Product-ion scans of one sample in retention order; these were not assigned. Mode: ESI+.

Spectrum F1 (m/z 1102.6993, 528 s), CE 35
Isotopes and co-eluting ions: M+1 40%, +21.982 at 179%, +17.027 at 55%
strong (>30%): 665.2576 666.2744 1043.4159
medium (5-30%): 485.3572 486.2640 607.2079 647.2848 648.3406 891.9349 892.7476 893.5631 1044.3909 1083.5673 1084.5184
weak (<5%): 339.1992 504.2523 632.2704 834.3380

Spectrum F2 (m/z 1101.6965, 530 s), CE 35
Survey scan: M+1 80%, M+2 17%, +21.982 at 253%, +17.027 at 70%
strong (>30%): 665.2212
medium (5-30%): 339.1436 485.2372 486.1966 607.2567 647.1478 648.3527 666.2570 834.4009 891.4186 892.4065 1043.4133 1044.5480 1083.4789 1084.4506
weak (<5%): 504.1639 745.3351 859.5353

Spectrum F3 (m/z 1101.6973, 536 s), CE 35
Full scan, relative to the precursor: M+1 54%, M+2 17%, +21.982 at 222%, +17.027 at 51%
strong (>30%): 665.1569 1043.4208
medium (5-30%): 485.3028 486.3369 607.2627 647.3088 648.3721 666.2209 892.3090 1044.5956 1083.5710 1084.5940
weak (<5%): 339.1699 504.1357 536.2048 632.4438 745.3754 834.2754

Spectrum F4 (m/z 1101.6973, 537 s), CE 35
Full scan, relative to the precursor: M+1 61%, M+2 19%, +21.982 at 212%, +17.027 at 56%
strong (>30%): 665.2655 1043.3596
medium (5-30%): 485.2532 486.2802 607.3018 647.2654 648.2202 666.2836 892.3523 1044.4789 1083.5986 1084.6013
weak (<5%): 339.2646 632.3320 745.2622 834.3361 891.3351 988.6012

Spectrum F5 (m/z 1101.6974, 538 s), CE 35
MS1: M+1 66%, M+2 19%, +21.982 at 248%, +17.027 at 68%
strong (>30%): 665.2714 666.2307 1043.3909
medium (5-30%): 339.2178 485.2285 486.2158 504.2376 607.3375 632.2466 647.2689 648.2484 891.4552 892.3990 1044.5009 1083.5126 1084.5973
weak (<5%): 608.4246 834.4630

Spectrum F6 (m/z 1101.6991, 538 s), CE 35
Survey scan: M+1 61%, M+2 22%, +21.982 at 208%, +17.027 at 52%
strong (>30%): 665.2800
medium (5-30%): 485.2572 486.3363 607.2162 632.3353 647.3202 666.3141 892.3730 1043.4130 1044.4561 1083.5728 1084.5416
weak (<5%): 339.2980 391.2935 504.3165 648.3581 834.2762 891.4696

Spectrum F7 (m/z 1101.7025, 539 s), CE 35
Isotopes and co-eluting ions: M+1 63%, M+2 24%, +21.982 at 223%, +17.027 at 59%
strong (>30%): 665.2619 1043.3925
medium (5-30%): 485.3027 486.2542 607.2194 632.3872 647.2456 648.1862 666.3956 891.5872 892.4296 1044.4664 1083.6969 1084.7000
weak (<5%): 339.1447 504.3026 745.4149 970.4832

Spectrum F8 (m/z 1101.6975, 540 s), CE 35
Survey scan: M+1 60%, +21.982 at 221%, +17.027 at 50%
strong (>30%): 665.2423 666.2704 1043.3756
medium (5-30%): 339.2128 485.2867 486.3150 607.2903 647.2312 648.3453 834.3132 891.4855 892.3787 1044.4456 1083.5514 1084.6234
weak (<5%): 632.1730 745.3730 859.3702

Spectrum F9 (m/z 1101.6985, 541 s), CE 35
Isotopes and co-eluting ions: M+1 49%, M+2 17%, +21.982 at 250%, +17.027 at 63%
strong (>30%): 665.2836
medium (5-30%): 485.2212 486.2701 607.3860 647.2692 648.3863 666.2246 834.4266 892.4293 1043.3352 1044.3824 1083.5686 1084.6500
weak (<5%): 339.2816 391.3751 514.1927 608.3162 632.2719

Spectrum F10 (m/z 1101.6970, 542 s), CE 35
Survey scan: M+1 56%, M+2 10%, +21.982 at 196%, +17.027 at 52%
strong (>30%): 665.2324
medium (5-30%): 339.1765 485.3671 486.2154 504.1724 607.2347 632.2938 647.3552 648.3174 666.2081 892.3459 970.4529 1043.3782 1044.5106 1083.6212 1084.7314
weak (<5%): 619.4460 745.4082

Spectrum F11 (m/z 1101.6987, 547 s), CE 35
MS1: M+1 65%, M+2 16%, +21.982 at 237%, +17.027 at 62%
strong (>30%): 665.2380 1043.4178
medium (5-30%): 339.2947 485.2362 486.2245 607.3350 647.1840 648.2899 666.3365 891.4332 892.3367 1044.5897 1083.5320 1084.6740
weak (<5%): 391.2090 536.3564 632.2614 834.2667

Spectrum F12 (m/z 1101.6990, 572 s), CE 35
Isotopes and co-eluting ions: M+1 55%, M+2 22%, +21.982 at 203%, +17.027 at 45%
strong (>30%): 665.2735
medium (5-30%): 339.1784 485.2640 486.2216 607.2230 647.3235 648.4070 666.3033 892.3147 1043.3661 1044.4111 1083.5741 1084.6442
weak (<5%): 504.2800 514.3448 632.4180 834.3508 859.3969

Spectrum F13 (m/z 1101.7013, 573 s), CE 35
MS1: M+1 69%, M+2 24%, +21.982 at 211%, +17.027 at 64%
strong (>30%): 665.2471 1043.3606
medium (5-30%): 391.2424 485.2637 486.3188 607.2546 647.2985 648.3099 666.2247 834.3617 891.7101 892.3973 1044.4803 1083.5177 1084.5266
weak (<5%): 504.2460 632.2798 859.3405

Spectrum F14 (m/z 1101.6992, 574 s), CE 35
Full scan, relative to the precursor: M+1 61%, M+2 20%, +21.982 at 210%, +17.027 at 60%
strong (>30%): 665.2511 666.3181 1043.4989
medium (5-30%): 339.1938 485.2344 486.2556 607.2103 647.2509 648.3098 745.3701 834.3524 891.2925 892.3152 1044.6252 1083.6047 1084.7202
weak (<5%): 504.1536 1042.8920

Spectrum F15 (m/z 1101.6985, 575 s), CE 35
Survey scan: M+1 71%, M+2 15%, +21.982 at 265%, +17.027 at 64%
strong (>30%): 665.2491 1043.4407
medium (5-30%): 485.2467 486.2448 607.2703 647.3242 648.3188 666.2862 834.1886 891.3646 892.4347 1044.3993 1083.5402 1084.7177
weak (<5%): 504.1934 632.3832 745.3981 859.4506

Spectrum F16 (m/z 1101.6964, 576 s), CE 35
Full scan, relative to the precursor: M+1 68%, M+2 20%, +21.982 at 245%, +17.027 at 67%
strong (>30%): 665.2764 1043.4321
medium (5-30%): 485.2742 486.2576 607.2307 647.3052 648.3850 666.2267 892.3843 1044.4667 1083.5751 1084.6418
weak (<5%): 339.2372 504.2867 536.2575 834.1760 859.3787 891.4675

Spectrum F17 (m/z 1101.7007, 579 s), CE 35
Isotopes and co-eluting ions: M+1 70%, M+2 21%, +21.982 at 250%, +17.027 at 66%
strong (>30%): 665.2589 1043.4326
medium (5-30%): 339.2169 485.2584 486.2136 607.2841 647.2639 648.2690 666.3415 834.4756 892.3438 1044.4625 1083.5178 1084.6168
weak (<5%): 504.1649 536.2048 745.2815 891.4161

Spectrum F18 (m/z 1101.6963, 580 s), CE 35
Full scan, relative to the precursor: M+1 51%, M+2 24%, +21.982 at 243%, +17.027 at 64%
strong (>30%): 665.2941 1043.4749
medium (5-30%): 339.2482 485.2428 486.1640 607.3252 647.2852 648.2767 666.2655 834.4602 892.3992 1083.5120 1084.5332
weak (<5%): 504.2269 536.2798 745.2416 859.4525 891.3300

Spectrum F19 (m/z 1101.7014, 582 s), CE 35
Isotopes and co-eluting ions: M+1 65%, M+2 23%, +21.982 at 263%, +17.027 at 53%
strong (>30%): 665.2072 1043.4308
medium (5-30%): 485.3284 486.2701 504.1859 607.2615 647.2451 648.3989 666.2454 892.3162 1083.5895 1084.5477
weak (<5%): 339.2137 632.3322 834.2838 859.4906 891.2933 1044.5135

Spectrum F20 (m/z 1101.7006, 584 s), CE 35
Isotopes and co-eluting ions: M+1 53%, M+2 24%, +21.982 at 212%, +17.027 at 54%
strong (>30%): 665.2194 1043.4377
medium (5-30%): 339.2426 485.2981 486.2201 607.2960 647.2397 648.2443 666.2274 745.1867 891.2925 892.3120 1083.5009 1084.6604
weak (<5%): 504.2870 632.4569 859.4208 1044.5961

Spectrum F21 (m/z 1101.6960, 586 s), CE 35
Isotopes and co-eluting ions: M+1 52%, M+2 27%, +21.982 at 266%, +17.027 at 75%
strong (>30%): 665.2272 1043.3956
medium (5-30%): 339.2367 485.2387 486.2920 607.2585 647.2382 648.2502 666.2720 834.1788 891.4626 892.4598 1083.5409 1084.6989
weak (<5%): 536.1321 632.1631 859.4446 1044.3761

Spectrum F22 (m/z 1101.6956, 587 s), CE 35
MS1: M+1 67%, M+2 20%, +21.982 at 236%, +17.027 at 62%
strong (>30%): 665.2513 1043.3972
medium (5-30%): 339.0998 485.2544 486.1816 607.2224 647.2273 648.3683 666.2807 891.3630 892.3486 1044.5286 1083.5332 1084.5707
weak (<5%): 504.2168 608.3766 632.2650 834.3954

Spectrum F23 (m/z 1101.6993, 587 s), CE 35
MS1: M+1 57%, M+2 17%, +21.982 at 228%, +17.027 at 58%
strong (>30%): 665.2783 1043.3812
medium (5-30%): 485.2000 486.1191 504.1826 607.3160 647.2710 648.2776 666.3058 834.2454 892.3549 1044.4446 1083.5895 1084.5891
weak (<5%): 536.3579 598.3880 632.2663 859.2335

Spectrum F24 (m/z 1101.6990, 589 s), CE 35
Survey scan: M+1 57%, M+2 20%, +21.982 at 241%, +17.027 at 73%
strong (>30%): 665.2545
medium (5-30%): 339.2130 485.2224 486.2261 607.2948 647.2613 648.3527 666.2010 891.4442 892.3905 1043.3737 1044.4938 1083.5557 1084.6510
weak (<5%): 504.3549 632.4294 745.3683 834.2954

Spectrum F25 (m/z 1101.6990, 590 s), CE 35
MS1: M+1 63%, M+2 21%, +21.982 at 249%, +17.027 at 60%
strong (>30%): 665.2673 1043.4528
medium (5-30%): 339.1850 485.2623 486.3386 504.2578 536.1035 607.2802 632.2961 647.2806 648.3715 666.3601 834.3887 891.6626 892.3726 1044.6316 1083.5292 1084.6765

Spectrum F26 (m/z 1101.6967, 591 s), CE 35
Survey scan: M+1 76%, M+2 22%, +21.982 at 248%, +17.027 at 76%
strong (>30%): 665.2053 1043.4227
medium (5-30%): 485.2320 486.2847 607.3122 647.2667 648.2300 666.2014 745.3298 892.3400 1044.5410 1083.5850 1084.6704
weak (<5%): 339.2265 514.1185 859.2090 891.5145 893.3925

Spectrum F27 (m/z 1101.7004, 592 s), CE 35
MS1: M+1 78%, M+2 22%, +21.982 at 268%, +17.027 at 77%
strong (>30%): 665.2526 1043.4475
medium (5-30%): 485.3296 486.2696 607.2125 647.2626 648.3625 666.3644 892.3811 1044.4586 1083.5323 1084.6134
weak (<5%): 339.1770 608.3774 632.3143 859.2731 891.5366 893.4480

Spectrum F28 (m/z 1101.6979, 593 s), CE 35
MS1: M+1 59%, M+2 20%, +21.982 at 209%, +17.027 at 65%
strong (>30%): 665.2290
medium (5-30%): 339.2459 485.1375 486.1937 504.2910 607.2485 647.2787 648.3341 666.3459 892.3293 1043.4240 1044.4806 1083.6051 1084.6841
weak (<5%): 514.2651 745.2855 891.2982 893.0828

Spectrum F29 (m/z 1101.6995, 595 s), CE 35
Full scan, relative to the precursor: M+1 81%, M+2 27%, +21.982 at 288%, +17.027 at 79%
strong (>30%): 665.2258 1043.3981
medium (5-30%): 485.3511 486.2516 607.3246 647.3348 648.3749 666.3599 892.3499 1044.4592 1083.5635 1084.6473
weak (<5%): 339.1797 504.3746 632.4135 745.3750 891.4340 893.4409

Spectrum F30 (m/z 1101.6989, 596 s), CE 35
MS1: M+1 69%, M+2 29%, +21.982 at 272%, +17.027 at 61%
strong (>30%): 665.2729 1043.3798
medium (5-30%): 339.2797 485.2710 486.2177 607.1959 647.2728 648.3981 666.3142 891.6089 892.3982 1044.5438 1083.5818 1084.6444
weak (<5%): 514.2601 745.2587 834.3491 859.4552

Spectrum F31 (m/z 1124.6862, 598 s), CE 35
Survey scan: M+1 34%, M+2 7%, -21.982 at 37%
strong (>30%): 1065.6129 1066.5914
medium (5-30%): 994.5662 995.5820 1067.6506 1105.6250 1106.6786 1107.7947
weak (<5%): 863.4218 1037.6040 1038.6510 1095.6932 1096.7428

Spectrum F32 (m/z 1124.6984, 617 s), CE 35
strong (>30%): 1065.5840 1066.6306
medium (5-30%): 994.5823 1067.6703 1105.6927 1106.7151
weak (<5%): 863.4294 995.5184 1037.6317 1038.5242 1095.6610 1096.6857 1107.7404

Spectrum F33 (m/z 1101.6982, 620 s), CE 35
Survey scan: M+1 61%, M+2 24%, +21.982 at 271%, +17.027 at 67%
strong (>30%): 665.2680 1043.3909
medium (5-30%): 339.1779 485.3222 486.2510 607.4103 647.2387 648.4137 666.3157 834.3352 859.4333 891.6149 892.4122 1044.4806 1083.4927 1084.6776
weak (<5%): 536.2427 632.2975

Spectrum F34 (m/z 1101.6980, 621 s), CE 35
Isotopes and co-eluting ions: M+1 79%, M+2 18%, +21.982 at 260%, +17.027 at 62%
strong (>30%): 665.2246 1043.3873
medium (5-30%): 485.2463 486.3495 607.2473 647.2948 648.3173 666.2012 891.5765 892.3711 1044.4490 1083.5159 1084.6782
weak (<5%): 339.2631 535.9807 632.3013 745.4634 834.2151

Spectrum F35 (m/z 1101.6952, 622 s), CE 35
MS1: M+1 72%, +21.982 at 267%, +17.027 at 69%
strong (>30%): 665.2885 1043.3649
medium (5-30%): 485.2313 486.2667 607.2993 647.2394 648.2921 666.2324 892.3076 1044.3389 1083.4739 1084.5577
weak (<5%): 339.2495 504.2123 514.2092 598.4036 632.3512 834.2694

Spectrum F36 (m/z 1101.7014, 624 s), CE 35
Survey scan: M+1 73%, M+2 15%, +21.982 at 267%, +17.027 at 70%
strong (>30%): 665.2904 666.3486 1043.4049
medium (5-30%): 339.1630 485.2728 486.2165 607.2769 647.2822 648.3295 892.2928 1044.3254 1083.5800 1084.6251
weak (<5%): 504.2838 514.3083 745.4849 834.3577 859.4965

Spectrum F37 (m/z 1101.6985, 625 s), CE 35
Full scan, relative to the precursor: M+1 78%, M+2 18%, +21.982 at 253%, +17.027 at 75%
strong (>30%): 665.2119
medium (5-30%): 485.2693 486.2469 607.2480 647.2428 648.3922 666.3240 834.2240 892.3577 1043.3866 1044.5286 1083.5850 1084.5930
weak (<5%): 339.3036 514.3738 632.3324 745.3610 859.4193

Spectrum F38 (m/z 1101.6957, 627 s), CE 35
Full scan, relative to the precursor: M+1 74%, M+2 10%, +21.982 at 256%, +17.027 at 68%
strong (>30%): 665.2787 666.3578 1043.4301
medium (5-30%): 339.1948 485.1960 486.2562 607.2620 647.2810 648.3724 892.4664 1044.4452 1083.5580 1084.6943
weak (<5%): 391.3504 632.2892 745.3904 875.3486 891.6134

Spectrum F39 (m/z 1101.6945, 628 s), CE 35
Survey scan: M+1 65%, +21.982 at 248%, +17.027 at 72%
strong (>30%): 665.3179
medium (5-30%): 339.0674 485.2547 486.2036 607.3063 632.2805 647.2897 648.3107 666.3761 891.5129 892.3865 1043.4242 1044.4948 1083.5699 1084.6451
weak (<5%): 504.3869 536.3030 834.3539

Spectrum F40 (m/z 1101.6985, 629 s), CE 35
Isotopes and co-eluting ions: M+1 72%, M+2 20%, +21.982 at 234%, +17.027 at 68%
strong (>30%): 665.2236 1043.4421
medium (5-30%): 339.1790 485.2706 486.3135 607.2990 647.2537 648.3600 666.3492 745.3311 891.3259 892.3594 1044.5697 1083.6315 1084.7063
weak (<5%): 834.4113 859.5216 893.3134

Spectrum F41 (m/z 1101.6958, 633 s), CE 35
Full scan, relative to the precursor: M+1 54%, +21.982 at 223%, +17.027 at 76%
strong (>30%): 665.2809 666.3718 1043.3528
medium (5-30%): 485.1608 486.1426 607.3326 647.2415 648.3629 745.3420 891.4656 892.2977 893.3988 1044.5635 1083.5146 1084.6747
weak (<5%): 504.2303 536.2384 834.1573

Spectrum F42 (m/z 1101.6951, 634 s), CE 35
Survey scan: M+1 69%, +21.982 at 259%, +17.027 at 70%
strong (>30%): 665.2770 666.2834 1043.4297
medium (5-30%): 339.2341 485.2419 486.2661 607.3304 647.2601 648.3508 859.2809 891.4602 892.3556 1044.5784 1083.5759 1084.6747
weak (<5%): 504.1691 834.2307 893.2860

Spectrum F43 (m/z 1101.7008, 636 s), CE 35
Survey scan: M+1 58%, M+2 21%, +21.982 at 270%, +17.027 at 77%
strong (>30%): 665.3141 666.3384 1043.4042
medium (5-30%): 339.2157 485.2855 486.2950 607.2527 647.2284 648.2695 892.4132 893.3527 1044.4827 1083.6870 1084.5807
weak (<5%): 536.2750 608.1762 632.3936 1083.0538

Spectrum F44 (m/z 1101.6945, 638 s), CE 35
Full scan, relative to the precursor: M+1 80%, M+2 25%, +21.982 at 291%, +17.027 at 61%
strong (>30%): 665.1885
medium (5-30%): 485.2515 486.2355 607.2696 647.2881 648.3607 666.3044 892.4286 1043.4396 1044.5654 1083.5571 1084.6259
weak (<5%): 339.2704 504.1904 745.3057 970.5248 971.4481 988.4099

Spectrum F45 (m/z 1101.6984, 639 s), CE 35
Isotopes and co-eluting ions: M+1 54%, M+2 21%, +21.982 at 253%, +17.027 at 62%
strong (>30%): 665.2471 1043.3922
medium (5-30%): 339.2793 485.3104 486.3356 504.2873 607.2852 647.2236 648.2234 666.3922 891.4039 892.2892 1044.4792 1083.5859 1084.6763
weak (<5%): 391.1303 834.3522 893.3097

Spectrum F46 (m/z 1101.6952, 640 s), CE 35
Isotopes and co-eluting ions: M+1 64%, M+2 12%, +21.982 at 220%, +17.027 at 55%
strong (>30%): 665.2415 1043.4381
medium (5-30%): 339.1138 485.2789 486.1844 607.3673 647.3054 648.2590 666.3245 892.3322 1044.4381 1083.6378 1084.5439
weak (<5%): 504.2650 514.1193 632.4099 834.4745 988.5516

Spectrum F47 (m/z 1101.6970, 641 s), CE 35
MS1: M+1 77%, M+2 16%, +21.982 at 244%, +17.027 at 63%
strong (>30%): 665.2655 1043.3928
medium (5-30%): 485.2560 486.3309 514.2896 607.2488 647.2967 648.2380 666.2963 891.7369 892.4252 1044.4788 1083.5677 1084.6892
weak (<5%): 504.4244 536.3080 834.4105 859.5095

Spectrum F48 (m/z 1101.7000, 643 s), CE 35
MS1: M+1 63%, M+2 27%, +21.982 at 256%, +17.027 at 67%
strong (>30%): 665.2424 666.3008
medium (5-30%): 485.3213 486.3762 607.2612 647.2643 648.4271 892.2526 1043.3987 1044.4586 1083.6086 1084.6113
weak (<5%): 339.1227 504.3959 514.2257 632.4838 834.3394 859.4866

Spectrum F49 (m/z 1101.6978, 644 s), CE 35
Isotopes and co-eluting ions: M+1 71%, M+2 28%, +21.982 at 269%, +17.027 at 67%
strong (>30%): 665.2744 1043.3572
medium (5-30%): 339.2954 485.2888 486.2390 607.3844 647.2546 648.2421 666.2698 891.7240 892.4089 1044.5038 1083.4857 1084.6639
weak (<5%): 504.3266 745.3153 834.2639 859.2616

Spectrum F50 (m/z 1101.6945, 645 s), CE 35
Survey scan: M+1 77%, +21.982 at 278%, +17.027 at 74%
strong (>30%): 665.2743 1043.4066
medium (5-30%): 339.2161 485.2385 486.2984 607.1728 647.2079 648.2274 666.2415 892.3936 970.4961 1044.5042 1083.6029 1084.6285
weak (<5%): 391.2516 504.2645 745.2646 859.2910

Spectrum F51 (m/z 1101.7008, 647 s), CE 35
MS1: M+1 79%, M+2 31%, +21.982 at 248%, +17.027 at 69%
strong (>30%): 665.2235 666.2684 1043.4164
medium (5-30%): 339.2293 485.2694 486.2584 607.2522 647.2374 648.4125 892.2889 1044.3882 1083.5728 1084.5970
weak (<5%): 504.3782 632.3569 745.3036 859.3771 891.2473

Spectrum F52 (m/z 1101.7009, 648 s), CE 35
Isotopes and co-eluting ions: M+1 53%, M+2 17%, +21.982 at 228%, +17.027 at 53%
strong (>30%): 665.2714 1043.3905
medium (5-30%): 339.2048 485.2811 486.2070 607.2563 632.2511 647.2628 648.2324 666.2334 892.3541 1044.3951 1083.5884 1084.6699
weak (<5%): 514.3303 536.1896 745.3293 833.9941

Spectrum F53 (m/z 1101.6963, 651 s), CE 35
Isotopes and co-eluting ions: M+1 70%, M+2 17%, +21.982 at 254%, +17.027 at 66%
strong (>30%): 665.2232 666.3387 1043.3241
medium (5-30%): 339.2993 485.3272 486.3577 607.2558 647.2094 648.2872 892.4103 1044.4150 1083.6774 1084.6578
weak (<5%): 391.3175 504.1772 632.3022 859.4471 891.5249

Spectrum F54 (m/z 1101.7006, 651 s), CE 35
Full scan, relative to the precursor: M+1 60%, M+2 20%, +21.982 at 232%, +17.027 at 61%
strong (>30%): 665.2167 1043.4495
medium (5-30%): 485.2814 486.2190 607.2948 647.2631 648.3387 666.2436 745.3388 892.3666 1044.4723 1083.5604 1084.6796
weak (<5%): 339.2528 504.3222 834.3038 859.4443 891.5852

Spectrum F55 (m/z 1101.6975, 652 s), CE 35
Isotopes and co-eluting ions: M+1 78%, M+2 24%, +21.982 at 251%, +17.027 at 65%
strong (>30%): 665.2396 1043.3971
medium (5-30%): 339.2298 485.2357 486.3340 607.1597 632.3049 647.2211 648.3140 666.2932 745.3969 892.3909 893.4557 1044.5140 1083.5216 1084.6554
weak (<5%): 859.3796 891.3792

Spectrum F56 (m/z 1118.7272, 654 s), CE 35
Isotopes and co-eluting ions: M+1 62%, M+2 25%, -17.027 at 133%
strong (>30%): 1101.3401
weak (<5%): 823.5203 855.9407 867.6466 893.2092 1043.5918 1060.2091 1073.3979 1076.5712 1083.7281

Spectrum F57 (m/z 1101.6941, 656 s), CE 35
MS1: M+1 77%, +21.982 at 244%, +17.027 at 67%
strong (>30%): 665.2632 1043.3906
medium (5-30%): 485.2921 486.2528 607.3035 632.3081 647.3347 648.3169 666.2990 745.3565 834.2067 892.3887 1044.3971 1083.5826 1084.6901
weak (<5%): 339.2382 391.2207 859.3495

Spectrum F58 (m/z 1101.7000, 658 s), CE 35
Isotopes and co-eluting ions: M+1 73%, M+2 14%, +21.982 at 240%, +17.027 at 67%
strong (>30%): 665.2451 666.2788 1043.4912
medium (5-30%): 339.1965 485.2837 486.1982 607.2847 608.4452 647.2145 648.2643 667.4481 892.3409 893.4727 1044.4872 1083.6180 1084.4938
weak (<5%): 632.3010 859.3688

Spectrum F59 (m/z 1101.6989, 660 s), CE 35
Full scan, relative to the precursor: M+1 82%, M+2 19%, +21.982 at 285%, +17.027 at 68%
strong (>30%): 665.2773 666.2073 1043.4613
medium (5-30%): 339.0388 485.2965 486.2394 536.0351 607.2751 647.3738 834.3539 891.4706 892.3796 1044.6024 1083.5410 1084.6587
weak (<5%): 391.2406 504.1767 648.4556

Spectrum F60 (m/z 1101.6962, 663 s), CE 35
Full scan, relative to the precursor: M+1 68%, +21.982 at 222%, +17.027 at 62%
strong (>30%): 665.2323 1043.3927
medium (5-30%): 485.2603 486.2133 607.2383 647.2741 648.3704 666.2580 891.5291 892.4772 1044.4938 1083.5673 1084.5710
weak (<5%): 504.2444 536.1971 632.2924 834.3850 859.3282

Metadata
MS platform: LTQ-FT (Thermo Fisher Scientific)
This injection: blank or medium control
Data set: Arabidopsis thaliana leaf metabolite analysis
